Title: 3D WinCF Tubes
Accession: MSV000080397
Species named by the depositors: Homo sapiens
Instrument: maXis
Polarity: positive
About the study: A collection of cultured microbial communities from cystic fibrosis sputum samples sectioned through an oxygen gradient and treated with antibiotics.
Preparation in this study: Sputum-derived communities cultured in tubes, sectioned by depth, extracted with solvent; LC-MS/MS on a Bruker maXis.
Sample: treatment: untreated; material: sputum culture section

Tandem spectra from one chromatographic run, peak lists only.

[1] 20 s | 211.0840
strong (>30%): 168.066 196.061 211.083
medium (5-30%): 103.868 121.075 136.093 141.054 144.032 151.069 167.059 169.069 181.071 182.079 183.088 184.095 197.063
weak (<5%): 118.053

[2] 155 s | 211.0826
strong (>30%): 168.067
medium (5-30%): 113.055 117.051 122.091 134.066 136.062 154.059 166.049 169.069 181.079 182.083 196.058 196.082 197.063 209.068 211.079

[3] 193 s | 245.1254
strong (>30%): 174.051 228.102
medium (5-30%): 93.056 129.043 146.059 152.062 154.067 158.057 159.065 172.071 175.053 175.080 184.072 198.088 200.103 202.080 210.090 229.104

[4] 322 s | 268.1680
strong (>30%): 159.065 184.071
medium (5-30%): 85.992 91.050 128.058 130.064 131.071 159.006 159.998 160.068 168.038 172.072 173.082 183.002 183.064 198.088 199.058 268.164

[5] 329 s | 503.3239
strong (>30%): 244.169 260.162
medium (5-30%): 159.066 161.010 163.063 173.066 185.032 186.830 188.999 219.105 238.051 241.931 242.149 245.172 246.170 261.167 268.928 409.386

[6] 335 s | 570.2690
strong (>30%): 570.265
medium (5-30%): 129.131 138.057 159.085 164.141 184.074 191.073 200.176 201.060 278.124 284.891 285.183 318.024 402.022 409.156 422.403 472.081 568.346

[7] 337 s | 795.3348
strong (>30%): 409.162
medium (5-30%): 80.945 100.945 102.089 129.102 142.946 188.199 245.105 281.206 349.151 357.194 396.287 410.165 417.234 479.139 501.237 541.015 587.399

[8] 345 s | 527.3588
strong (>30%): 270.181
medium (5-30%): 81.069 140.070 170.175 184.075 186.987 207.175 235.143 256.170 258.185 265.124 271.183 272.159 272.201 274.143 319.106 326.988 416.264

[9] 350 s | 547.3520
strong (>30%): 274.178 275.177
medium (5-30%): 115.956 120.083 128.944 155.102 159.082 166.162 188.025 257.815 270.181 271.176 274.217 280.162 360.991 363.776 391.309 407.983

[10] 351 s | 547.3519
strong (>30%): 274.179
medium (5-30%): 45.948 119.081 120.090 162.069 201.119 216.120 227.950 245.152 247.060 275.180 276.098 276.981 289.290 308.950 426.183 439.200 480.219

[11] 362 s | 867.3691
strong (>30%): 453.167
medium (5-30%): 437.195 454.170 455.168

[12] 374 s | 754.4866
strong (>30%): 437.193
medium (5-30%): 135.001 137.134 184.071 304.335 317.929 320.952 343.133 364.190 378.915 438.202 438.300 440.254 454.894 496.233 581.952 642.993 646.188

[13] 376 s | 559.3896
strong (>30%): 272.198 273.202 288.193
medium (5-30%): 52.924 159.067 173.077 184.074 249.187 270.184 275.709 285.197 289.198 290.191 301.187 366.961 371.143 371.951 438.205

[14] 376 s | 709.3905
strong (>30%): 437.192 438.195
medium (5-30%): 98.105 143.120 173.123 200.100 233.020 247.017 259.023 295.187 396.232 437.245 438.068 440.985 441.127 455.912 527.369 535.521

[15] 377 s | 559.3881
strong (>30%): 272.199 273.200 288.193
medium (5-30%): 270.181 271.194 274.209 285.197 289.197
weak (<5%): 199.185 264.943 271.130 288.122 290.845 298.921 355.183 359.886

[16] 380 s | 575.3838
strong (>30%): 288.191
medium (5-30%): 142.045 143.094 192.955 202.103 208.881 222.191 229.140 252.031 285.912 289.198 302.288 312.135 313.275 318.141 335.028 448.935 477.148

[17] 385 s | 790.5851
strong (>30%): 184.069 233.171
medium (5-30%): 88.034 117.086 118.090 120.075 121.094 124.997 134.996 162.045 175.130 185.074 256.947 291.213 293.015 465.294 631.306 636.141

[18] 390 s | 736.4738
strong (>30%): 184.071 437.192 438.198
medium (5-30%): 185.067 211.140 248.186 269.065 270.979 303.115 435.170 437.988 439.199 452.231 522.250 524.465 637.525 705.043 712.580

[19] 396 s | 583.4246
strong (>30%): 286.214 298.212
medium (5-30%): 104.120 142.120 177.109 184.044 184.072 194.144 201.125 211.001 284.202 286.336 299.214 302.205 311.117 411.049 486.302 546.397

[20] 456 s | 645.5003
strong (>30%): 345.234
medium (5-30%): 147.110 182.113 284.194 319.227 323.256 343.288 344.253 344.287 345.124 345.278 346.238 346.266 347.214 395.283 447.197 459.310 603.225

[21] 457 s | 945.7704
strong (>30%): 345.236 346.239
medium (5-30%): 217.038 245.220 280.696 341.199 346.274 437.028 473.300 479.322 526.274 600.511 640.470 640.621 646.494 780.323 788.184 810.570

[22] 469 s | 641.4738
strong (>30%): 343.218 344.229
medium (5-30%): 89.072 119.046 133.072 178.124 184.069 243.275 300.260 320.002 321.233 343.089 344.268 345.235 359.211 370.304 458.212 529.362

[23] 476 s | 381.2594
strong (>30%): 379.309
medium (5-30%): 136.927 182.081 183.086 195.096 379.371 381.263
weak (<5%): 88.072 111.041 174.805 184.068 343.225

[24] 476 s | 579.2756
strong (>30%): 579.274
medium (5-30%): 89.054 99.114 119.081 121.026 140.066 233.109 272.140 278.141 301.143 326.296 375.295 376.158 439.409 445.200 561.263 562.258 576.418

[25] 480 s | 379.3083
strong (>30%): 379.309
medium (5-30%): 114.059 136.123 169.074 182.082 182.988 183.091 184.071 184.085 185.087 195.087 223.220 245.108 245.999 265.273 302.375 334.887 361.339

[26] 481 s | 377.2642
strong (>30%): 149.130 182.079 184.068 195.126 197.102 264.264
medium (5-30%): 45.995 53.993 86.088 93.062 110.098 133.078 159.001 197.832 283.049 283.899 321.102 337.168

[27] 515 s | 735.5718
strong (>30%): 184.071 379.279
medium (5-30%): 380.283
weak (<5%): 261.145

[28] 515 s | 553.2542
strong (>30%): 553.254
medium (5-30%): 83.044 120.085 121.061 163.007 184.068 252.275 308.284 325.721 327.195 339.237 340.160 345.287 409.289 409.362 410.293 419.176 456.934

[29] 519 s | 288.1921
strong (>30%): 147.064 175.060 288.194
medium (5-30%): 86.083 115.048 119.909 143.068 146.059 159.066 176.067 185.097 186.059 188.069 189.071 202.088 202.110 205.117 227.119

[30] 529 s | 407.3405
strong (>30%): 407.340
medium (5-30%): 82.064 121.082 131.000 182.084 182.924 184.069 195.093 218.194 239.836 251.079 264.266 357.976
weak (<5%): 93.070 124.997 149.057 190.088 265.066

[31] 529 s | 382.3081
strong (>30%): 382.307
medium (5-30%): 62.028 90.107 105.063 128.973 130.057 133.099 172.073 173.075 184.071 200.111 254.157 282.123 285.203 310.318 311.314 355.164 363.056

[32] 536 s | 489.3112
strong (>30%): 489.312
medium (5-30%): 249.856
weak (<5%): 98.093 131.057 133.083 135.077 147.066 174.075 175.149 184.066 201.055 235.162 371.238 383.417 385.944 402.361 481.121 487.417

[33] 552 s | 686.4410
strong (>30%): 184.069 549.483
medium (5-30%): 97.096 111.110 120.964 121.099 137.134 164.007 225.045 233.227 244.154 280.287 313.193 327.233 531.532 539.496 542.493 591.516

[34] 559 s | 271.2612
strong (>30%): 175.059
medium (5-30%): 83.059 124.081 132.071 145.075 146.055 146.080 147.070 148.085 165.042 170.080 187.053 188.069 190.101 201.109 213.118 230.148 231.158

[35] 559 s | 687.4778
strong (>30%): 184.071 549.486 685.430 687.477
medium (5-30%): 120.963 125.095 164.006 185.072 233.221 239.237 523.468 524.473 537.487 538.490 550.488 563.503 564.505 565.498

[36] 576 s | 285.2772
strong (>30%): 146.057 175.059 188.073
medium (5-30%): 47.993 128.041 147.066 159.064 162.054 166.849 173.083 175.102 176.062 179.094 186.055 189.074 189.139 201.072 245.093

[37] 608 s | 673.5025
strong (>30%): 671.483 673.501
medium (5-30%): 87.041 95.082 184.072 249.159 261.162 264.245 268.262 279.124 334.204 339.290 436.178 537.486 549.330 594.272 610.372 617.511

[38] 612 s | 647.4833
strong (>30%): 647.484
medium (5-30%): 109.062 110.067 147.069 151.145 154.099 221.937 293.211 333.314 335.227 335.302 381.253 389.224 390.229 426.401 504.300 504.420 645.467

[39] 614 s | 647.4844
strong (>30%): 647.485
medium (5-30%): 93.068 160.122 265.254 274.233 285.244 310.077 311.051 335.220 337.096 391.247 516.349 537.250 537.478 576.719 644.459 645.471
weak (<5%): 121.096

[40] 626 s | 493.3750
strong (>30%): 405.322 406.324 433.319 451.330
medium (5-30%): 137.052 202.965 253.036 309.100 365.163 433.428 434.322 434.380 435.319 435.354 450.356 453.333 454.328 493.375

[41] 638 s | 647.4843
strong (>30%): 645.469 647.482
medium (5-30%): 80.058 85.097 93.066 99.112 115.070 133.084 154.077 235.220 241.216 255.148 281.054 285.232 313.261 335.210 493.361 601.418

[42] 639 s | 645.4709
strong (>30%): 645.468
medium (5-30%): 54.000 126.049 133.083 133.107 151.143 165.168 215.123 227.124 291.087 313.273 339.302 370.785 391.245 393.264 467.362 469.298 523.471

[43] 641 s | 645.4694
strong (>30%): 645.469
medium (5-30%): 95.081 99.136 123.113 194.120 205.152 229.948 262.259 265.271 333.203 335.216 362.221 392.243 443.240 534.476 576.376 582.626 612.815

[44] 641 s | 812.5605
strong (>30%): 184.071 203.127 229.142 634.613 809.591 810.602 812.553
medium (5-30%): 87.037 145.081 175.132 258.176 261.167 288.190 516.309 635.626 796.415 796.662 797.671

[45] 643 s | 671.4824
strong (>30%): 119.080 671.483
medium (5-30%): 109.024 117.061 129.048 204.184 245.737 254.065 310.147 311.303 333.208 339.296 356.267 375.263 388.267 549.318 571.468 669.556

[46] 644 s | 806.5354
strong (>30%): 146.980 738.549 739.550 740.546
medium (5-30%): 89.104 101.067 117.087 175.128 184.070 199.016 233.175 261.161 503.496 547.364 625.514 738.683 739.428 752.521

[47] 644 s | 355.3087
strong (>30%): 355.308
medium (5-30%): 96.080 123.089 145.070 151.061 158.081 159.086 165.077 167.034 171.087 172.084 184.071 185.116 190.804 197.097 265.276 298.135 330.163

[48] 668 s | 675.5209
strong (>30%): 673.497 675.515
medium (5-30%): 91.052 109.095 133.087 143.070 203.124 273.039 391.242 436.239 453.420 537.497 538.492 585.539 610.377 631.602 672.641 673.884

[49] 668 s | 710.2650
strong (>30%): 651.203 667.237 668.241 669.235
medium (5-30%): 95.081 164.008 227.128 415.876 417.111 435.310 523.468 524.472 551.495 612.174 641.508 670.231 671.229 671.448

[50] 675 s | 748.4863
strong (>30%): 709.374 711.380
medium (5-30%): 115.074 164.003 184.069 184.114 466.227 605.549 606.550 607.544 611.502 629.462 631.484 709.486 710.394 712.374 745.590 748.489

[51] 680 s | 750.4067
strong (>30%): 709.382 710.385 711.379 748.481
medium (5-30%): 108.080 145.991 164.006 184.072 339.287 459.260 589.528 611.501 612.499 613.518 621.422 709.472 712.386 747.463

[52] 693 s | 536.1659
strong (>30%): 262.253 281.050 282.052 282.278 283.038 299.063
medium (5-30%): 149.043 221.088 250.252 263.265 281.298 283.278 299.107 299.305 300.057 301.057 344.979 359.022

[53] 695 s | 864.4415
strong (>30%): 430.252 864.441
medium (5-30%): 119.082 226.944 238.095 240.852 264.075 309.110 429.263 576.317 579.675 670.923 723.472 726.558 736.475 739.461 747.457 769.520

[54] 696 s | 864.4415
strong (>30%): 864.443
medium (5-30%): 119.081 137.132 190.015 216.960 264.245 415.209 426.184 427.254 427.309 429.251 430.252 440.940 717.445 725.557 737.472 749.576 775.369

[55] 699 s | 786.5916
strong (>30%): 184.069
medium (5-30%): 87.039 124.084 124.107 133.078 146.976 180.923 185.070 233.169 263.243 295.183 339.204 352.893 635.518 667.488 722.481 739.434 784.586

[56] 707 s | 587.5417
strong (>30%): 474.305 587.543
medium (5-30%): 147.005 158.963 215.106 282.162 301.323 351.187 362.181 399.883 418.243 418.309 419.253 437.907 499.451 531.376 585.373 585.515

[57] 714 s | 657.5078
strong (>30%): 657.507
medium (5-30%): 132.094 279.250 300.198 319.218 337.277 355.240 375.251
weak (<5%): 147.912 167.140 216.117 313.275 320.235 339.283 470.395 511.118 557.462 655.486

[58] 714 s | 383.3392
strong (>30%): 383.340
medium (5-30%): 84.951 108.084 111.112 128.149 148.110 156.080 158.081 159.089 170.934 171.088 172.087 185.036 228.095 258.150 268.206 296.155 380.714

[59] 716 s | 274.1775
strong (>30%): 147.065 175.060 188.068 274.177
medium (5-30%): 47.014 70.089 91.050 107.055 118.066 130.062 149.072 174.056 179.086 189.075 191.156 200.187 203.092 230.137

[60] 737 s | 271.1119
strong (>30%): 146.056 147.064 148.084 175.062 186.053 188.066 230.139
medium (5-30%): 52.050 107.053 119.068 130.023 133.048 149.079 159.069 171.077 184.074 202.081 231.124

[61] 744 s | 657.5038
strong (>30%): 657.506
medium (5-30%): 134.085 171.014 177.104 226.942 242.841 278.903 304.976 311.215 339.277 364.360 371.130 375.239 376.249 578.049 611.484 616.572 655.488

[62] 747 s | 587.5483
strong (>30%): 587.548
medium (5-30%): 80.950 87.970 105.035 111.073 158.961 161.019 267.162 314.135 317.874 357.264 390.368 395.032 460.344 465.258 541.360 547.032 585.530

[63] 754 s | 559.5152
strong (>30%): 559.517
medium (5-30%): 87.035 101.063 107.964 158.956 208.893 216.921 232.126 236.022 243.940 276.201 309.189 326.885 341.251 402.055 425.039 490.977 493.289

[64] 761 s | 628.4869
strong (>30%): 560.499 561.501
medium (5-30%): 562.503
weak (<5%): 313.273

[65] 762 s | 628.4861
strong (>30%): 560.498 561.502
medium (5-30%): 562.503
weak (<5%): 365.351 560.571

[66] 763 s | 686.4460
strong (>30%): 560.495 561.504
medium (5-30%): 81.065 109.095 123.110 146.091 147.116 220.957 226.939 336.303 429.080 523.473 527.346 556.709 560.555 562.500 575.493 684.590

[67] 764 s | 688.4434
strong (>30%): 560.497
medium (5-30%): 109.097 117.068 130.066 155.008 161.116 164.006 175.033 209.122 306.308 371.165 404.198 437.893 549.485 551.522 560.599 561.501 562.504

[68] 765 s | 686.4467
strong (>30%): 560.501 561.502 561.541
medium (5-30%): 125.062 179.155 190.091 217.880 258.214 312.297 336.326 360.248 449.475 511.000 523.474 546.230 562.508 562.613 575.491

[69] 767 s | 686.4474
strong (>30%): 560.502 561.508
medium (5-30%): 133.084 147.000 152.090 164.009 211.233 226.944 233.176 257.168 405.211 424.037 541.471 558.459 562.508 575.498 586.968 600.609
